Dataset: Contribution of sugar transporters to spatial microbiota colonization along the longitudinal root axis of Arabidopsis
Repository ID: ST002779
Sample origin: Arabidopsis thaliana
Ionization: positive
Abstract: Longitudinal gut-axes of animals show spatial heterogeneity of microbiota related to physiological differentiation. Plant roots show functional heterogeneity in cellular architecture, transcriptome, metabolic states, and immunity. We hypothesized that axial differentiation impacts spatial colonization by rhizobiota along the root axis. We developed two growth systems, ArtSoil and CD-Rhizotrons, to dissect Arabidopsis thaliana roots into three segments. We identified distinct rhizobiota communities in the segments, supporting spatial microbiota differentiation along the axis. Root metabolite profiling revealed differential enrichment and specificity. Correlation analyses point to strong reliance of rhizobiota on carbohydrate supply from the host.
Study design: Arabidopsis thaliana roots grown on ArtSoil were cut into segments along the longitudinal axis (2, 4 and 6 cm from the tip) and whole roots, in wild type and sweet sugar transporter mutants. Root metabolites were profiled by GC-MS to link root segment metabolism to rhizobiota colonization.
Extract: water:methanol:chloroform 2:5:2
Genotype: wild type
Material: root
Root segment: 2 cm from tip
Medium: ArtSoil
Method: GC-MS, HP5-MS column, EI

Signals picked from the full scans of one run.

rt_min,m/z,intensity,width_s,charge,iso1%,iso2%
10.05,293.144,3.9e3,2,1,19,-
10.05,166.113,3.0e3,2,-,-,-
10.05,144.071,2.7e3,2,-,-,-
10.05,94.070,2.6e3,2,-,-,-
10.05,234.106,2.1e3,2,-,-,-
10.05,136.044,4.2e3,2,-,-,-
10.05,234.102,2.6e3,2,-,-,-
10.07,373.109,1.3e4,2,1,36,-
10.08,299.087,2.4e3,2,-,-,-
10.09,234.109,2.7e3,2,-,-,-
10.09,116.094,9.8e3,1,-,-,-
10.09,130.073,7.7e3,16,-,-,-
10.09,117.042,5.4e3,2,-,-,-
10.09,130.038,1.3e4,1,-,-,-
10.09,245.079,4.2e3,1,1,22,-
10.09,132.042,2.1e3,2,-,-,-
10.10,100.061,2.0e3,2,-,-,-
10.10,133.036,1.9e3,2,-,-,-
10.13,258.132,2.1e3,1,-,-,-
10.14,110.026,4.6e3,2,-,-,-
10.14,228.077,1.2e4,1,1,15,5
10.14,217.117,3.4e3,2,-,-,-
10.15,211.011,3.1e3,2,-,-,-
10.15,133.042,2.0e3,3,-,-,-
10.16,248.143,2.8e3,2,-,-,-
10.16,174.121,2.2e3,1,-,-,-
10.17,133.042,1.8e3,1,-,-,-
10.25,69.032,4.2e3,1,-,-,-
10.27,218.148,5.9e3,2,1,25,12
10.30,257.115,4.3e3,2,-,-,-
10.33,258.124,1.9e3,2,-,-,-
10.39,129.044,3.5e3,2,-,-,-
10.39,117.042,9.8e3,2,-,-,-
10.39,229.172,6.8e3,2,1,20,-
10.41,218.149,3.6e3,2,-,-,-
10.41,243.100,1.8e3,2,1,25,-
10.42,243.096,1.8e3,2,-,-,-
10.43,71.088,2.2e3,3,-,-,-
10.47,252.076,2.4e3,1,-,-,-
10.49,187.117,2.3e3,1,-,-,-
10.49,146.088,3.1e3,2,-,-,-
10.50,147.180,4.2e3,5,-,-,-
10.54,228.076,2.0e3,1,1,17,-
10.59,255.098,1.3e4,2,1,25,-
10.60,71.076,1.2e4,2,-,-,-
10.60,72.084,1.1e4,1,-,-,-
10.60,281.064,3.2e3,2,-,-,-
10.60,110.026,3.7e3,2,1,7,-
10.65,229.129,3.3e3,1,1,25,14
10.65,139.075,7.8e3,1,1,13,6
10.66,211.010,5.2e3,2,1,14,-
10.66,179.072,2.5e3,1,-,-,-
10.70,100.025,4.8e3,2,-,-,-
10.75,301.142,2.5e3,2,-,-,-
10.75,110.078,2.1e3,2,-,-,-
10.75,199.122,3.2e3,2,-,-,-
10.75,199.124,3.4e3,2,-,-,-
10.77,382.991,8.5e3,2,1,38,-
10.77,325.001,7.0e3,2,1,35,-
10.77,271.094,3.5e3,1,-,-,-
10.77,265.031,3.2e3,2,-,-,-
10.77,248.999,3.0e3,2,1,25,45
10.77,329.979,2.6e3,1,-,-,-
10.77,299.078,2.2e3,2,1,32,20
10.77,98.064,1.9e3,2,-,-,-
10.77,385.000,4.1e3,2,1,37,16
10.78,70.072,2.1e3,2,-,-,-
10.78,85.105,3.2e3,2,-,-,-
10.78,71.088,4.0e3,2,-,-,-
10.79,207.091,1.5e4,2,1,20,-
10.79,60.033,3.6e3,2,-,-,-
10.79,105.074,3.3e3,2,1,13,-
10.79,115.058,2.1e3,2,-,-,-
10.80,163.102,1.4e4,2,1,18,-
10.80,129.043,1.1e4,2,-,-,-
10.80,135.017,1.0e4,1,-,-,-
10.80,135.048,8.0e3,1,-,-,-
10.80,115.009,7.9e3,2,-,-,-
10.80,291.130,4.3e3,2,-,-,-
10.80,71.032,3.5e3,2,-,-,-
10.80,157.060,2.9e3,1,-,-,-
10.80,231.098,2.3e3,2,-,-,-
10.80,237.124,2.0e3,2,1,26,-
10.80,161.084,1.9e3,1,-,-,-
10.80,203.065,1.1e4,2,-,-,-
10.80,117.034,1.1e4,2,-,-,-
10.80,116.070,1.1e4,2,-,-,-
10.80,75.107,1.0e4,2,1,6,12
10.80,193.099,9.9e3,2,1,13,-
10.80,61.015,9.7e3,2,-,-,-
10.80,260.102,9.0e3,2,1,24,13
10.80,207.042,7.6e3,4,1,25,15
10.80,91.061,5.5e3,2,-,-,-
10.80,119.005,5.0e3,2,-,-,-
10.80,103.035,5.0e3,2,-,-,-
10.80,119.039,4.8e3,2,-,-,-
10.80,204.103,4.6e3,2,-,-,-
10.80,350.155,4.4e3,2,1,35,16
10.80,205.063,4.3e3,2,1,22,-
10.80,173.048,4.3e3,2,-,-,-
10.80,99.028,4.2e3,2,-,-,-
10.80,70.026,3.9e3,2,-,-,-
10.80,105.022,3.0e3,2,-,-,-
10.80,85.049,3.0e3,2,-,-,-
10.80,234.250,2.9e3,1,-,-,-
10.80,185.054,2.4e3,2,-,-,-
10.80,178.055,2.4e3,2,-,-,-
10.80,155.054,2.3e3,1,-,-,-
10.80,259.095,2.2e3,2,-,-,-
10.80,232.104,2.1e3,2,-,-,-
10.80,87.065,1.9e3,2,-,-,-
10.80,178.057,2.7e3,1,-,-,-
10.82,84.048,7.9e3,2,-,-,-
10.83,243.110,2.5e3,2,-,-,-
10.85,97.105,3.4e3,3,1,14,-
10.85,123.123,1.8e3,2,-,-,-
10.85,81.073,1.8e3,2,-,-,-
10.88,67.057,2.6e3,5,-,-,-
10.89,147.977,2.4e3,2,-,-,-
10.89,146.089,2.1e3,5,-,-,-
10.89,86.047,9.7e3,2,-,-,-
10.89,200.138,7.0e3,2,-,-,-
10.89,128.094,6.0e3,2,-,-,-
10.89,112.062,3.3e3,3,-,-,-
10.89,89.046,3.0e3,3,-,-,-
10.89,274.202,2.4e3,2,-,-,-
10.89,145.980,2.0e3,2,-,-,-
10.89,130.073,5.0e3,14,-,-,-
10.89,114.079,2.7e3,2,-,-,-
10.89,102.077,2.6e3,2,-,-,-
10.89,201.139,1.8e3,2,-,-,-
10.90,100.062,9.2e3,3,-,-,-
10.90,101.049,4.1e3,2,-,-,-
10.90,128.059,2.8e3,2,-,-,-
10.90,133.039,2.7e3,4,-,-,-
10.90,115.084,2.4e3,1,-,-,-
10.90,116.070,5.8e3,2,-,-,-
10.90,217.116,2.6e3,2,-,-,-
10.90,143.065,1.9e3,1,-,-,-
10.91,141.080,1.4e4,2,1,17,-
10.91,83.053,9.9e3,2,-,-,-
10.91,185.072,6.9e3,2,1,18,-
10.91,172.101,6.4e3,2,1,18,-
10.91,275.126,6.2e3,2,1,23,9
10.91,117.041,4.8e3,1,-,-,-
10.91,129.045,4.2e3,2,-,-,-
10.91,159.091,3.6e3,2,-,-,-
10.91,157.077,2.9e3,2,-,-,-
10.91,161.107,2.2e3,2,-,-,-
10.91,204.109,2.1e3,2,-,-,-
10.92,227.150,4.5e3,4,1,25,-
10.94,221.095,3.4e3,2,-,-,-
10.94,341.032,2.6e3,2,1,27,18
10.98,215.156,6.9e3,2,-,-,-
10.98,216.163,6.5e3,2,-,-,-
10.98,229.171,2.6e3,1,-,-,-
10.98,95.089,2.5e3,2,-,-,-
10.98,121.107,2.2e3,2,-,-,-
10.98,69.035,1.1e4,2,1,8,-
10.98,127.117,1.0e4,2,1,11,10
10.98,69.072,9.2e3,2,-,-,-
10.98,245.167,8.5e3,2,1,19,-
10.98,117.042,8.3e3,2,1,15,10
10.98,139.118,7.8e3,2,1,13,-
10.98,111.121,5.1e3,2,-,-,-
10.98,213.141,5.1e3,2,1,23,-
10.98,129.044,4.6e3,2,-,-,-
10.98,109.106,4.3e3,2,1,14,-
10.98,125.102,3.6e3,2,-,-,-
10.98,231.152,3.5e3,2,-,-,-
10.98,145.073,3.1e3,2,-,-,-
10.98,96.097,2.9e3,2,-,-,-
10.99,99.068,2.4e3,2,-,-,-
10.99,147.181,4.1e3,5,-,-,-
11.01,244.141,2.2e3,2,-,-,-
11.01,155.059,1.9e3,1,-,-,-
11.02,267.099,4.0e3,2,-,-,-
11.02,268.096,2.5e3,2,-,-,-
11.05,217.116,2.6e3,2,1,23,-
11.05,221.095,4.0e3,2,-,-,-
11.05,341.035,2.2e3,3,1,34,27
11.06,341.032,2.5e3,3,1,31,24
11.06,355.089,1.9e3,1,-,-,-
11.10,128.094,3.5e3,2,-,-,-
11.10,176.101,5.1e3,2,1,16,-
11.10,317.131,1.9e3,2,1,32,-
11.10,217.083,1.2e4,1,-,-,-
11.12,160.087,8.3e3,2,-,-,-
11.12,116.093,4.0e3,2,-,-,-
11.12,102.059,1.9e3,2,-,-,-
11.12,117.041,1.3e4,2,-,-,-
11.12,306.152,1.1e4,2,1,28,17
11.12,216.097,1.0e4,1,-,-,-
11.12,163.105,9.5e3,2,-,-,-
11.12,130.040,8.2e3,1,-,-,-
11.12,70.030,6.1e3,2,-,-,-
11.12,334.148,5.5e3,1,1,28,17
11.12,292.136,5.3e3,1,1,28,14
11.12,101.062,5.3e3,2,-,-,-
11.12,189.138,5.3e3,1,-,-,-
11.12,174.085,4.8e3,1,-,-,-
11.12,204.103,4.5e3,2,-,-,-
11.12,245.081,4.0e3,1,-,-,-
11.12,349.173,3.8e3,2,-,-,-
11.12,244.094,3.5e3,1,-,-,-
11.12,221.099,2.7e3,2,-,-,-
11.12,233.268,2.7e3,1,-,-,-
11.12,190.128,2.6e3,2,-,-,-
11.12,164.105,2.2e3,1,-,-,-
11.12,205.114,2.2e3,2,-,-,-
11.12,60.031,2.2e3,3,-,-,-
11.12,151.052,2.1e3,2,-,-,-
11.12,135.051,2.0e3,2,-,-,-
11.12,143.063,1.8e3,2,-,-,-
11.12,119.033,1.8e3,2,-,-,-
11.12,133.049,1.3e4,2,-,-,-
11.12,132.041,6.0e3,2,-,-,-
11.12,142.072,4.8e3,2,-,-,-
11.12,172.103,3.3e3,1,-,-,-
11.12,103.019,2.8e3,2,-,-,-
11.12,137.076,2.0e3,2,1,15,-
11.13,72.042,6.6e3,3,-,-,-
11.13,150.060,3.9e3,3,-,-,-
11.13,115.010,2.7e3,3,-,-,-
11.13,146.088,2.5e3,6,-,-,-
11.13,83.033,2.1e3,2,-,-,-
11.13,126.028,1.9e3,2,-,-,-
11.13,214.082,1.0e4,2,-,-,-
11.13,86.054,3.1e3,1,-,-,-
11.13,155.083,2.3e3,2,-,-,-
11.13,91.059,1.9e3,4,-,-,-
11.13,71.034,1.8e3,2,-,-,-
11.13,129.053,1.8e3,2,-,-,-
11.13,140.059,1.2e4,2,-,-,-
11.13,121.543,5.4e3,2,1,16,-
11.13,112.063,5.1e3,2,-,-,-
11.13,141.064,3.0e3,2,-,-,-
11.13,114.044,2.8e3,2,-,-,-
11.13,107.545,2.7e3,2,-,-,-
11.13,215.087,2.7e3,2,-,-,-
11.13,228.132,2.2e3,2,-,-,-
11.13,273.135,2.1e3,2,-,-,-
11.14,154.076,4.3e3,2,-,-,-
11.14,93.547,2.6e3,2,-,-,-
11.14,75.108,4.9e3,11,-,-,-
11.14,222.099,2.5e3,2,-,-,-
11.14,283.166,3.0e3,2,1,25,-
11.14,67.054,2.2e3,3,-,-,-
11.15,61.014,1.3e4,2,1,10,-
11.15,82.070,4.5e3,2,-,-,-
11.15,94.069,3.2e3,2,-,-,-
11.15,110.101,2.4e3,2,-,-,-
11.15,97.093,2.0e3,2,-,-,-
11.15,96.085,1.4e4,2,-,-,-
11.15,124.118,2.0e3,2,-,-,-
11.16,186.068,6.3e3,2,1,16,-
11.16,139.093,2.6e3,2,-,-,-
11.16,276.122,6.6e3,2,1,22,-
11.16,173.095,2.6e3,2,-,-,-
11.16,248.127,2.0e3,2,-,-,-
11.19,355.110,2.1e3,1,-,-,-
11.20,172.105,3.9e3,2,-,-,-
11.20,232.130,2.4e3,2,1,16,-
11.20,86.046,1.2e4,2,-,-,-
11.20,216.098,8.5e3,2,1,26,10
11.20,100.063,6.4e3,2,-,-,-
11.20,246.145,5.1e3,2,1,25,-
11.20,133.050,4.7e3,2,-,-,-
11.20,142.075,4.5e3,2,-,-,-
11.20,143.061,4.1e3,2,-,-,-
11.21,221.096,3.7e3,2,1,25,-
11.22,71.088,2.3e3,3,-,-,-
11.22,85.105,1.9e3,2,-,-,-
11.24,299.086,3.4e3,2,1,25,21
11.26,229.172,4.7e3,2,-,-,-
11.26,139.119,3.7e3,2,1,17,-
11.26,252.091,2.6e3,2,-,-,-
11.26,97.106,1.2e4,2,1,10,-
11.26,173.108,1.2e4,2,1,21,-
11.26,155.114,1.2e4,2,-,-,-
11.26,117.042,9.2e3,2,1,14,-
11.26,157.078,8.1e3,2,-,-,-
11.26,83.054,6.1e3,2,-,-,-
11.26,69.073,5.3e3,2,-,-,-
11.26,143.060,4.9e3,2,-,-,-
11.26,109.106,4.7e3,2,-,-,-
11.26,213.141,4.5e3,2,1,24,-
11.26,111.122,4.2e3,2,-,-,-
11.26,159.091,3.8e3,2,1,21,-
11.26,245.169,3.6e3,2,1,19,-
11.26,131.089,3.2e3,1,-,-,-
11.26,115.117,2.7e3,2,-,-,-
11.26,99.084,2.5e3,2,-,-,-
11.26,127.118,3.9e3,2,-,-,-
11.26,147.181,3.8e3,6,-,-,-
11.26,231.153,3.3e3,2,-,-,-
11.26,83.086,2.6e3,2,-,-,-
11.27,171.086,1.0e4,2,-,-,-
11.27,100.027,5.6e3,2,-,-,-
11.27,329.156,3.5e3,2,1,34,15
11.27,199.081,2.9e3,2,1,17,-
11.33,278.221,8.0e3,2,1,25,6
11.33,221.096,5.5e3,2,1,25,17
11.33,207.128,1.8e3,2,-,-,-
11.35,151.053,1.8e3,12,-,-,-
11.35,150.062,2.9e3,2,-,-,-
11.35,133.047,2.7e3,1,-,-,-
11.35,132.044,2.6e3,6,-,-,-
11.37,133.040,2.9e3,1,-,-,-
11.37,64.016,2.0e3,63,-,-,-
11.38,239.068,8.2e3,2,1,24,10
11.38,342.168,3.8e3,2,1,35,17
11.40,126.023,4.8e3,133,-,-,-
11.40,447.132,2.0e3,2,1,44,-
11.41,217.117,2.5e3,2,-,-,-
11.41,292.149,7.2e3,2,1,31,13
11.41,220.106,3.4e3,2,-,-,-
11.41,205.117,2.1e3,2,-,-,-
11.41,117.039,2.9e3,3,-,-,-
11.45,134.050,8.7e3,78,-,-,-
11.45,66.024,7.9e3,195,-,-,-
11.45,228.077,6.0e3,2,-,-,-
11.46,110.027,2.6e3,17,-,-,-
11.47,146.089,1.9e3,13,-,-,-
11.47,132.043,3.1e3,18,-,-,-
11.50,107.023,4.3e3,69,-,-,-
11.50,267.013,5.4e3,1,-,-,-
11.50,325.002,5.0e3,2,1,29,-
11.50,357.086,2.4e3,1,-,-,-
11.50,295.117,1.3e4,1,1,32,21
11.50,222.096,1.2e4,1,-,-,-
11.50,341.034,1.1e4,2,1,32,24
11.50,355.087,8.5e3,2,-,-,-
11.50,223.096,7.0e3,1,1,22,-
11.50,281.064,4.8e3,2,-,-,-
11.50,208.043,3.9e3,2,-,-,-
11.50,209.038,3.2e3,2,1,15,-
11.51,133.046,3.6e3,8,-,-,-
11.51,150.062,3.2e3,33,-,-,-
11.51,117.030,2.1e3,3,-,-,-
11.51,129.077,1.8e3,1,-,-,-
11.51,267.098,4.0e3,2,-,-,-
11.51,219.133,3.5e3,2,1,20,-
11.54,78.024,1.4e4,108,-,-,-
11.55,244.116,1.8e3,2,-,-,-
11.56,133.049,3.1e3,2,-,-,-
11.56,217.091,6.8e3,1,-,-,-
11.57,292.149,5.6e3,2,-,-,-
11.57,220.105,3.0e3,2,-,-,-
11.57,293.148,1.8e3,2,-,-,-
11.57,117.040,2.5e3,1,-,-,-
11.57,204.061,2.4e3,1,-,-,-
11.59,383.197,1.8e3,2,1,41,16
11.60,150.060,3.1e3,2,-,-,-
11.62,133.043,3.3e3,6,-,-,-
11.62,72.960,2.2e3,151,-,-,-
11.63,129.080,2.5e3,2,-,-,-
11.63,89.045,2.4e3,4,-,-,-
11.63,257.125,1.9e3,1,-,-,-
11.63,198.069,5.3e3,2,-,-,-
11.63,103.009,2.7e3,20,-,-,-
11.63,151.054,2.2e3,7,-,-,-
11.63,304.118,1.8e3,1,-,-,-
11.63,309.186,1.8e3,2,-,-,-
11.64,288.123,2.4e3,2,-,-,-
11.66,383.199,2.8e3,2,1,25,14
11.66,116.062,1.8e3,1,-,-,-
11.67,84.049,1.3e4,2,-,-,-
11.67,130.074,8.1e3,41,-,-,-
11.67,144.087,2.3e3,2,-,-,-
11.67,65.042,2.0e3,2,-,-,-
11.67,91.059,1.1e4,2,1,13,-
11.67,132.086,9.2e3,2,-,-,-
11.67,250.138,8.9e3,2,1,20,6
11.67,103.060,5.7e3,2,-,-,-
11.67,104.066,4.0e3,2,-,-,-
11.67,159.079,2.9e3,2,-,-,-
11.67,116.066,2.2e3,1,-,-,-
11.67,105.074,1.0e4,2,-,-,-
11.67,146.103,7.1e3,2,-,-,-
11.67,114.079,4.0e3,2,-,-,-
11.67,134.094,3.7e3,2,-,-,-
11.67,102.074,2.4e3,2,-,-,-
11.67,100.062,2.0e3,3,-,-,-
11.68,299.086,3.6e3,3,1,29,-
11.68,158.072,2.4e3,2,-,-,-
11.69,83.088,1.9e3,2,-,-,-
11.69,184.049,5.6e3,4,1,14,-
11.69,272.139,3.2e3,2,-,-,-
11.70,369.132,2.4e3,2,1,34,-
11.75,117.041,2.8e3,1,-,-,-
11.77,133.049,2.9e3,5,-,-,-
11.80,159.102,5.6e3,2,-,-,-
11.80,116.061,3.5e3,2,-,-,-
11.80,234.120,2.7e3,2,-,-,-
11.81,306.164,5.9e3,2,-,-,-
11.81,117.039,3.0e3,2,-,-,-
11.81,117.075,3.3e3,3,-,-,-
11.81,205.118,2.8e3,2,-,-,-
11.82,133.045,3.2e3,2,-,-,-
